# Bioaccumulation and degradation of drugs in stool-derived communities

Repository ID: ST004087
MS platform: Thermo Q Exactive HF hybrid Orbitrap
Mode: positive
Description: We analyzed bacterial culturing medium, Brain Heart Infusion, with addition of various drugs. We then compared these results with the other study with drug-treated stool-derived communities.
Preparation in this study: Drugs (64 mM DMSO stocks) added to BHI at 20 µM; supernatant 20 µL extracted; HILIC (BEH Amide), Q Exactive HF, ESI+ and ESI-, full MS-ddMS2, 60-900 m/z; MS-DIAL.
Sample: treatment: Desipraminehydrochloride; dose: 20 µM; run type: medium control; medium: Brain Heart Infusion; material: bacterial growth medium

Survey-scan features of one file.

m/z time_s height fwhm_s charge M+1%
371.0540 61 6.6e5 4 - -
378.2010 61 6.3e5 6 - -
228.1235 61 5.9e5 8 - -
154.1591 61 5.8e5 7 - -
60.5378 61 5.2e5 9 - -
173.0922 61 5.0e5 6 - -
200.1394 61 4.6e5 8 - -
100.0396 61 4.4e5 4 - -
267.1342 61 3.6e5 7 - -
401.2762 61 3.6e5 4 - -
356.2182 61 4.2e6 5 1 14
213.9798 61 3.8e6 5 - -
140.0707 61 2.4e6 15 1 8
257.1497 61 2.2e6 11 1 14
129.1024 61 2.1e6 5 - -
433.2423 61 2.1e6 8 1 20
357.0381 61 2.1e6 4 1 16
398.0647 61 1.6e6 5 1 17
200.0919 61 1.2e6 8 - -
300.1921 61 1.2e6 8 - -
265.1911 61 1.1e6 4 - -
456.3183 61 1.1e6 6 - -
386.0647 61 1.1e6 5 - -
205.0643 61 9.8e5 8 - -
224.1183 61 8.5e5 8 - -
231.9904 61 8.0e5 5 - -
144.0656 61 6.5e5 10 - -
268.1180 61 6.4e5 5 - -
233.0591 61 6.3e5 4 - -
373.2449 61 6.3e5 8 - -
146.0813 61 5.8e5 7 - -
273.0168 61 5.2e5 7 - -
345.0382 61 4.8e5 4 - -
107.0607 61 4.8e5 5 - -
164.0741 61 4.6e5 6 - -
250.9672 61 4.5e5 4 - -
253.0112 61 4.4e5 4 - -
449.2167 61 4.2e5 9 - -
374.2287 61 3.7e5 15 - -
236.1760 61 3.4e5 4 - -
259.0022 61 3.4e5 4 - -
291.9937 61 6.7e5 6 - -
298.1163 62 1.4e6 6 1 18
157.0973 62 9.8e5 6 - -
243.1129 62 3.7e5 12 - -
127.0868 62 3.5e5 10 - -
390.2025 62 3.3e5 8 - -
277.1184 62 1.7e6 4 1 19
259.1078 62 1.3e6 7 1 16
215.1225 62 1.2e6 6 - -
375.2605 62 4.3e5 11 - -
279.1338 62 3.6e5 8 - -
146.1176 63 2.2e6 4 1 10
352.1845 63 1.7e6 8 1 13
184.0970 63 1.1e6 5 - -
223.1077 63 5.7e5 6 - -
205.0972 63 4.4e5 4 - -
299.1604 63 4.3e5 6 - -
144.1384 63 4.2e5 8 - -
198.0754 63 3.7e5 12 - -
198.0955 63 3.4e5 9 - -
88.1125 63 4.6e6 1 - -
128.1071 63 1.1e6 11 - -
345.1659 63 8.4e5 7 - -
154.0499 63 5.1e5 6 - -
142.0863 63 3.3e5 8 - -
74.0969 63 4.7e6 2 - -
245.1497 63 2.0e6 10 - -
139.0503 63 1.3e6 4 - -
522.1649 63 5.0e5 4 - -
283.1291 63 4.6e5 6 - -
450.2404 63 4.3e5 8 - -
465.1071 63 4.3e5 3 - -
197.0923 64 3.2e6 9 - -
236.1006 64 8.2e5 7 - -
229.0642 64 7.3e5 7 - -
212.1281 64 7.2e5 8 - -
188.0917 64 7.1e5 4 - -
228.0868 64 6.9e5 8 - -
217.1183 64 6.8e5 8 - -
274.1762 64 6.8e5 11 - -
79.0351 64 3.6e5 4 - -
368.1585 64 3.5e5 11 - -
289.1758 64 7.5e5 11 - -
158.1288 64 5.8e5 7 - -
167.0816 64 4.3e5 12 - -
472.3131 64 3.5e5 10 - -
322.0485 64 4.6e6 5 - -
163.1230 64 3.3e6 7 1 12
109.0763 64 2.6e6 12 - -
449.2372 64 1.6e6 8 - -
440.2144 64 1.2e6 6 1 25
363.0750 64 9.2e5 4 - -
441.2709 64 8.6e5 11 1 31
241.1182 64 3.8e5 10 - -
277.0854 64 3.4e5 5 - -
229.1333 65 3.1e6 14 - -
453.1982 65 3.0e6 3 1 24
186.1237 65 2.0e6 7 1 11
507.1177 65 1.5e6 3 1 24
249.0846 65 1.4e6 3 - -
138.0914 65 7.7e5 13 - -
199.1271 65 3.9e5 9 - -
268.0728 65 4.9e5 6 - -
281.0222 65 4.1e5 5 - -
261.0905 66 3.0e6 5 - -
541.1049 66 7.2e5 4 - -
323.0520 66 5.4e5 5 - -
222.0795 66 5.3e5 9 - -
240.1343 66 4.2e5 10 - -
460.1804 66 7.2e5 4 - -
356.0362 66 6.5e5 6 - -
438.1985 67 2.4e6 4 1 23
492.1178 67 9.2e5 5 - -
526.1055 67 7.3e5 5 1 27
509.1338 67 5.7e5 4 - -
473.2606 67 5.0e5 8 - -
212.0933 67 6.4e5 6 - -
355.1864 67 3.4e5 14 - -
262.0938 67 3.4e5 5 - -
116.1072 67 7.8e5 6 - -
185.0710 67 3.3e5 7 - -
198.1238 68 3.4e6 8 - -
279.0833 68 4.7e5 9 - -
234.0849 68 2.9e6 7 1 13
247.1111 68 2.9e6 11 1 26
154.0863 68 1.6e6 15 - -
105.0661 68 8.1e5 6 - -
213.1002 68 7.4e5 6 - -
243.1487 68 6.5e5 5 - -
232.0830 68 6.3e5 10 - -
198.0874 68 5.9e5 6 - -
250.0590 68 4.3e5 5 - -
139.0866 68 4.3e5 8 - -
648.3272 68 4.2e5 8 - -
153.0659 69 2.6e6 4 - -
248.1007 69 1.9e6 8 - -
152.0706 69 1.5e6 8 - -
176.0918 69 1.3e6 4 - -
253.1181 69 9.1e5 14 - -
84.0448 69 8.7e5 9 - -
181.0795 69 8.1e5 8 - -
136.0428 69 6.4e5 6 - -
258.1337 69 5.9e5 18 - -
98.0603 69 4.5e5 5 - -
281.1069 69 4.4e5 9 - -
72.0449 69 4.2e5 7 - -
289.1547 69 3.3e5 15 - -
158.0812 69 4.7e6 4 1 8
324.0641 69 1.2e6 6 - -
494.1342 69 6.1e5 6 - -
79.0345 69 3.4e5 11 - -
193.0584 69 1.1e6 4 - -
404.1541 69 5.1e5 4 - -
190.0975 69 4.8e5 10 - -
218.1540 69 3.9e5 44 - -
365.0908 69 3.7e5 4 - -
97.0400 69 3.5e5 24 - -
172.0798 70 5.2e5 4 - -
117.0660 70 3.7e5 6 - -
247.1001 70 3.6e5 7 - -
423.1987 70 6.9e5 6 1 29
227.0850 70 3.7e5 9 - -
166.0976 71 3.1e6 38 1 9
215.1178 71 2.1e6 7 - -
307.0488 71 1.1e6 6 - -
283.0514 71 9.5e5 6 - -
233.1131 71 8.8e5 15 - -
251.1755 71 7.6e5 6 - -
61.2732 71 6.7e5 8 - -
487.2302 71 4.8e5 5 - -
281.1858 71 3.9e5 9 - -
445.1804 71 3.9e5 5 - -
126.0744 71 3.8e5 4 - -
371.2289 71 3.8e5 14 - -
267.0774 71 3.3e6 8 1 11
100.0396 71 1.5e6 6 - -
312.0277 71 1.1e6 6 - -
129.0660 71 9.4e5 6 - -
213.0871 71 8.3e5 4 - -
271.1765 71 8.1e5 6 - -
477.1181 71 7.3e5 4 1 35
260.1057 71 1.5e6 8 - -
541.1489 71 3.3e5 4 - -
314.0901 72 9.3e5 9 - -
299.1197 72 6.3e5 10 - -
509.2120 72 4.2e5 6 - -
282.1197 72 4.7e6 8 1 11
139.1230 72 1.4e6 8 - -
156.1132 72 1.1e6 9 - -
214.1338 72 9.0e5 9 - -
177.1387 72 5.8e5 9 - -
303.1484 72 5.4e5 6 - -
61.2742 72 4.8e5 7 - -
156.1384 72 4.1e5 10 - -
292.1687 72 3.5e5 8 - -
95.0607 73 3.4e5 9 - -
293.1132 73 2.5e6 6 1 20
328.9154 73 4.9e5 11 - -
138.1044 73 3.9e5 7 - -
111.0919 73 4.7e6 8 1 7
156.0656 73 3.9e5 10 - -
86.0604 74 1.7e6 2 - -
182.0926 74 4.1e5 7 - -
298.1163 75 4.2e6 10 - -
321.1922 75 1.6e6 7 - -
263.1239 75 1.6e6 8 - -
206.0561 75 7.6e5 5 - -
376.0589 75 6.1e5 7 1 29
69.0328 75 4.7e5 8 - -
278.1863 75 4.7e5 7 - -
573.2435 75 4.3e5 5 - -
211.1078 75 1.9e6 11 - -
250.1162 75 7.9e5 10 - -
150.0584 75 5.5e5 20 - -
387.2603 75 3.5e5 13 - -
235.1078 75 3.4e5 12 - -
81.0175 75 2.3e6 30 - -
222.0873 75 6.3e5 9 - -
273.1921 75 4.0e5 7 - -
239.1390 76 8.4e5 9 - -
311.0737 76 8.3e5 8 - -
231.0799 76 5.6e5 8 - -
278.1410 76 5.6e5 9 - -
69.0340 76 3.5e5 7 - -
301.1296 76 4.6e6 9 1 18
120.0810 76 2.5e6 10 1 8
231.1340 76 1.6e6 9 1 15
127.0391 76 1.5e6 8 - -
281.1649 76 1.1e6 7 - -
210.1237 76 3.5e5 11 - -
166.0864 77 4.1e6 12 1 10
230.1024 77 1.8e6 27 - -
146.0812 77 4.5e5 7 - -
169.0584 77 2.1e6 5 - -
446.1958 77 1.4e6 12 1 27
242.0223 77 4.4e5 4 - -
160.0970 77 3.7e5 8 - -
323.1117 78 3.8e5 11 - -
259.1289 78 5.9e5 10 - -
195.1129 78 1.2e6 7 1 13
140.0530 78 3.7e5 5 - -
144.0656 79 5.9e5 6 - -
344.0541 79 4.6e5 4 - -
167.0638 79 3.3e5 8 - -
124.0951 79 1.8e6 3 - -
224.0919 79 6.4e5 8 - -
263.1058 79 4.7e5 10 - -
159.0765 79 3.3e5 11 - -
132.0657 80 9.7e5 7 - -
251.1028 80 7.8e5 9 - -
216.9058 80 3.4e5 7 - -
74.0969 80 4.6e6 2 - -
227.0114 80 5.0e5 6 - -
168.0479 80 4.1e5 7 - -
102.0553 80 3.8e5 16 - -
241.1547 80 2.2e6 8 1 14
223.1442 80 1.9e6 9 1 16
201.1235 80 1.9e6 10 - -
181.1336 80 1.8e6 12 1 12
194.1541 80 1.7e6 96 - -
316.1867 80 1.5e6 18 - -
158.1176 80 1.2e6 79 - -
125.1075 80 8.5e5 8 - -
207.1241 80 7.1e5 37 - -
184.0970 80 6.5e5 12 - -
212.0917 80 6.0e5 16 - -
159.0917 80 6.0e5 7 - -
273.1598 80 4.2e5 13 - -
202.1067 80 3.5e5 10 - -
616.3342 80 3.4e5 11 - -
109.0763 82 3.2e6 2 - -
364.1851 82 5.4e5 11 - -
286.1762 82 4.7e5 12 - -
338.3418 82 4.6e5 35 - -
252.1093 83 4.7e6 7 1 9
72.0813 83 2.1e6 27 - -
201.1023 83 2.0e6 9 - -
136.0619 83 9.4e5 9 - -
115.0869 83 7.2e5 6 - -
180.0880 83 6.3e5 8 - -
253.1912 83 5.3e5 11 - -
143.0816 83 4.3e5 8 - -
74.0969 83 4.7e6 6 - -
322.0486 83 1.5e6 6 1 11
197.0922 83 1.2e6 7 - -
449.2373 83 1.0e6 8 1 23
249.0846 83 8.5e5 4 - -
169.1336 83 8.2e5 8 - -
338.1689 83 5.7e5 9 - -
223.1078 83 4.2e5 12 - -
288.1959 83 3.6e5 7 - -
88.1125 84 3.3e6 2 - -
161.0922 84 2.8e6 6 1 8
190.1074 84 1.5e6 8 1 11
397.2448 84 8.7e5 8 1 29
250.0590 84 6.9e5 7 - -
172.0969 84 6.1e5 17 - -
257.1133 84 5.7e5 7 - -
363.0752 84 3.4e5 7 - -
292.1182 84 3.3e5 7 - -
507.1180 84 6.6e5 4 1 28
279.1341 84 3.7e5 9 - -
492.1180 85 9.3e5 5 1 27
255.1340 85 4.3e5 14 - -
193.1337 85 1.1e6 13 1 16
158.1540 85 5.3e5 47 - -
142.0976 86 8.1e5 7 - -
150.0915 86 7.8e5 16 - -
127.0615 86 6.8e5 2 - -
235.0882 86 5.5e5 7 - -
263.1504 86 5.2e5 19 - -
565.5668 86 3.9e5 32 - -
125.0711 86 4.1e6 38 - -
128.0820 86 2.9e6 7 1 6
413.2396 86 2.0e6 11 1 22
316.1293 86 1.6e6 6 - -
435.2216 86 1.4e6 10 1 25
246.1125 86 1.4e6 8 1 13
384.3473 86 6.3e5 37 - -
445.1809 86 3.7e5 6 - -
232.1190 86 3.7e5 19 - -
254.1025 86 3.5e5 5 - -
453.2709 86 3.5e5 29 - -
228.1959 86 3.5e5 28 - -
451.1956 86 3.3e5 7 - -
195.0765 87 4.6e6 8 1 10
430.2667 87 6.4e5 11 - -
222.0873 87 5.4e5 9 - -
60.0450 87 2.7e6 12 - -
110.0352 88 9.7e5 7 - -
213.1003 88 7.4e5 7 - -
299.0326 88 4.3e5 5 - -
390.2024 88 4.5e5 10 - -
244.1182 88 3.3e5 10 - -
283.1806 89 2.2e6 7 - -
206.0458 89 1.9e6 7 - -
215.1025 89 1.6e6 17 - -
225.1598 89 1.3e6 12 1 14
312.0278 89 1.0e6 7 - -
171.1492 89 8.3e5 58 - -
222.0198 89 7.6e5 7 - -
395.1595 89 6.0e5 5 - -
240.0842 89 6.0e5 4 - -
307.1501 89 5.0e5 15 - -
218.1024 89 4.4e6 5 1 10
200.0919 89 1.2e6 14 - -
417.1415 89 4.3e5 4 - -
248.1025 89 1.0e6 9 1 19
186.0761 89 5.5e5 13 - -
178.0976 90 1.4e6 9 - -
284.1840 90 4.8e5 7 - -
127.0391 91 9.8e5 10 - -
104.1073 91 3.5e6 5 - -
142.1227 91 1.3e6 11 - -
267.0775 91 1.1e6 10 - -
239.1755 91 6.7e5 15 - -
154.0863 92 2.8e6 8 - -
312.1343 92 2.0e6 11 - -
118.1229 92 1.7e6 7 - -
181.0972 92 1.4e6 8 1 10
229.1224 92 1.1e6 5 - -
218.0847 92 8.8e5 8 - -
572.3082 92 8.3e5 7 - -
198.0874 92 7.1e5 7 - -
230.1401 92 5.2e5 31 - -
181.0608 92 1.3e6 6 - -
287.1636 92 5.9e5 6 - -
151.1231 92 4.0e5 10 - -
196.0970 92 3.3e5 12 - -
130.0864 93 3.7e6 9 1 7
290.1534 93 2.1e6 8 - -
426.1906 93 7.3e5 5 - -
183.0765 93 4.9e5 7 - -
61.2732 93 4.0e5 8 - -
267.1453 93 3.0e6 9 1 12
145.0762 93 1.7e6 5 - -
154.0976 93 1.7e6 6 1 10
332.2004 93 1.0e6 5 1 20
138.0915 93 7.6e5 9 - -
366.1849 93 7.6e5 4 1 20
71.0861 93 4.9e5 7 - -
134.0966 93 4.9e5 5 - -
154.0500 93 4.6e5 4 - -
202.1802 93 4.3e5 18 - -
271.1767 93 3.6e5 7 - -
269.1610 93 3.6e5 7 - -
305.1531 94 5.5e5 3 - -
558.2924 94 3.8e5 7 - -
191.0486 94 2.8e6 6 1 6
230.0483 94 1.2e6 6 - -
130.1228 94 9.7e5 7 - -
144.1020 94 9.0e5 10 - -
235.1078 94 3.9e5 7 - -
121.0763 95 1.9e6 6 - -
98.0968 95 1.2e6 7 - -
273.1236 95 4.2e5 13 - -
94.0655 95 4.8e6 3 1 6
319.1186 95 4.2e6 3 1 11
101.1077 95 1.1e6 6 - -
